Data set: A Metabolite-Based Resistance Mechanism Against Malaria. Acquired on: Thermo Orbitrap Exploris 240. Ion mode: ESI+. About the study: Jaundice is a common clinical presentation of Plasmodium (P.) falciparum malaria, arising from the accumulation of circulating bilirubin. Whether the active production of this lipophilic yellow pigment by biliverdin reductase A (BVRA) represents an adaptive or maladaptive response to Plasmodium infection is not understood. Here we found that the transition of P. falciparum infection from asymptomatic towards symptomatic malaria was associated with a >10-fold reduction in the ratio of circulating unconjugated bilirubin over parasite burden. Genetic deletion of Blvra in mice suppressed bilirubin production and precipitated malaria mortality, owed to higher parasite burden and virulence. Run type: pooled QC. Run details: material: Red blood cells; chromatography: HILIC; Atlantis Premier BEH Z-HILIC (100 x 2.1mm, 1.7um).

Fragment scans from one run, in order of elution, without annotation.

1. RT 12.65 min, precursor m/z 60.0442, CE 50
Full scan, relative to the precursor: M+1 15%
43.0178:391 56.4512:10 56.9619:9 60.0443:999

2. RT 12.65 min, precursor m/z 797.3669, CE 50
797.1557:999 874.7130:741

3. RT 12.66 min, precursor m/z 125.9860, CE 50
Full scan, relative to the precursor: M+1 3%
49.4753:404 55.7428:326 62.2093:356 82.8278:322 84.9598:812 96.2543:413 98.2286:348 99.1466:368 108.0446:999

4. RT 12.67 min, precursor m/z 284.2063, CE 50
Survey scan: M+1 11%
53.5232:999 115.5481:895

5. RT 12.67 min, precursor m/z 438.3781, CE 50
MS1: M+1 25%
74.5760:817 91.7602:999 95.5420:873 153.1564:897 266.2380:822

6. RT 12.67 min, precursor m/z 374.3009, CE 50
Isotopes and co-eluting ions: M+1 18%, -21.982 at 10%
98.0754:887 215.6127:999 246.1123:984

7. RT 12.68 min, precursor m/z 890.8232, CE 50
423.4555:638 497.2122:514 654.3555:770 664.3383:607 693.3779:531 767.4490:999

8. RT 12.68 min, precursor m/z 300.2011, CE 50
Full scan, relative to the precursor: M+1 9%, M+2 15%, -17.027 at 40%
55.5182:919 63.7753:999 238.1249:931

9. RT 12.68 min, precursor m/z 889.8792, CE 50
93.0446:129 110.0712:999 120.0807:255 129.1025:320

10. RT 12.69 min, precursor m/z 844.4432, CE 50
876.4361:715 880.4338:824 1806.0414:792 4945.0371:999

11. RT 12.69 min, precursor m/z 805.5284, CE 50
91.0455:635 108.1166:640 110.0713:999 453.6824:688

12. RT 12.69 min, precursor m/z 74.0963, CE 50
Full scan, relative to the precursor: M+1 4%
46.0651:106 74.0964:999

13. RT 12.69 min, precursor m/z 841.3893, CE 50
529.8049:690 538.2176:671 654.3705:999 677.4420:730

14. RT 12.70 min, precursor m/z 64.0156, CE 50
53.5143:999 57.9758:907

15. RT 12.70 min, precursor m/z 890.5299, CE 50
553.3167:574 617.3688:461 651.8772:487 767.4446:999 795.4110:531

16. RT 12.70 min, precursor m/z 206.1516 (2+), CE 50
51.7007:253 58.0651:445 84.0809:475 126.7289:217 147.5785:242 169.2598:231 206.1519:999 237.8036:218 354.7369:349

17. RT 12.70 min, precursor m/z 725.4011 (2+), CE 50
171.1145:576 175.4212:643 188.4340:536 221.3219:596 228.4254:999 268.3424:731 305.4056:634 345.8637:645 670.5735:636 1330.1725:625

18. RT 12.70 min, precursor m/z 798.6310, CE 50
84.0808:688 86.0964:456 97.0244:287 110.0715:999 120.0810:378 216.8120:333 245.7203:273 421.4699:295

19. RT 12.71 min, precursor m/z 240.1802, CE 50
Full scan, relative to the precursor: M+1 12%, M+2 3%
52.6552:847 65.4459:997 84.0922:999 95.5625:948 116.1976:990 148.8146:984 191.6350:918

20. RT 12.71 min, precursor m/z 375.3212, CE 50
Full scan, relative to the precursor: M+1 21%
57.5250:868 78.3689:999 88.8745:806 115.0860:911 169.7261:845 305.4247:870

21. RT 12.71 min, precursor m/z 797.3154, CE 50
410.3217:999

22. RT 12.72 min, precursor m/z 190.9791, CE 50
46.9709:894 75.0976:912 105.9627:950 110.0232:999

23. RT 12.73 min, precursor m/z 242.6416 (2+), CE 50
84.0804:999 94.6406:986 101.3667:687 114.1529:732 164.8745:724

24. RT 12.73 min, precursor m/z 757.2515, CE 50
471.9246:716 506.6351:823 527.7036:751 566.1933:840 568.0908:999 581.3893:777 583.6673:777 684.4798:859 718.4933:796

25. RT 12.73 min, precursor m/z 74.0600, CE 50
46.0651:999 74.0599:53

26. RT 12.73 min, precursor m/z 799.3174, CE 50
84.0811:472 86.0965:475 110.0715:999 120.0807:332 129.1020:449

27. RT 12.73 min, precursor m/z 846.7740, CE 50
110.0716:999 120.0811:302 207.9212:278 226.8491:253 270.1490:266 592.8232:317 773.5236:288 835.1796:303

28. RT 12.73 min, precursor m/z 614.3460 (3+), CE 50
365.5343:801 417.4989:999 491.7484:699 898.4858:800 1015.0563:822 1029.1569:930 1739.8097:929

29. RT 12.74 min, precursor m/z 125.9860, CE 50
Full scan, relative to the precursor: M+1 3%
52.1155:362 71.9637:352 80.5764:374 84.9601:393 102.5344:381 108.0443:999

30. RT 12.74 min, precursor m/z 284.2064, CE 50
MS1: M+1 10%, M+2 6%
67.0110:803 75.1021:841 95.9158:999 115.0154:819 133.9505:739

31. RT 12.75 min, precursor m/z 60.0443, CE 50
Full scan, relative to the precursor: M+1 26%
42.0337:23 43.0178:367 60.0443:999

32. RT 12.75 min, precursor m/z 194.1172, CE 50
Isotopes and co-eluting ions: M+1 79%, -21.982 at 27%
58.0650:396 64.0432:77 107.0491:174 135.0438:999 194.1176:479

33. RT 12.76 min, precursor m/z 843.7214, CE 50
110.0712:999 117.7394:130 120.0808:411 129.1022:305 189.3231:147 229.7303:131

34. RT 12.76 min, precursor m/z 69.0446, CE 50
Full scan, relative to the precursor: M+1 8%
55.5616:142 69.0446:999

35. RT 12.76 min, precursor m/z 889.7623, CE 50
110.0711:999 129.1017:349 672.7149:263 792.9824:247

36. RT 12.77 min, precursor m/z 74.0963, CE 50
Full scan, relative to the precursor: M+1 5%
46.0651:106 74.0964:999

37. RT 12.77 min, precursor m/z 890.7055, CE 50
518.2851:582 654.3534:935 767.4517:999 768.4506:829

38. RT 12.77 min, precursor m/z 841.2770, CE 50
749.4708:705 767.4513:999

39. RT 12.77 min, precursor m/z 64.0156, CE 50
41.6606:904 56.6289:999

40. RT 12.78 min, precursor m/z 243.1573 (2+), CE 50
56.3289:350 64.9453:323 70.0651:501 75.1235:336 84.0446:999 84.0810:613 86.9307:314 90.2147:330 92.3112:351 92.6483:322 104.1010:429 397.8564:368
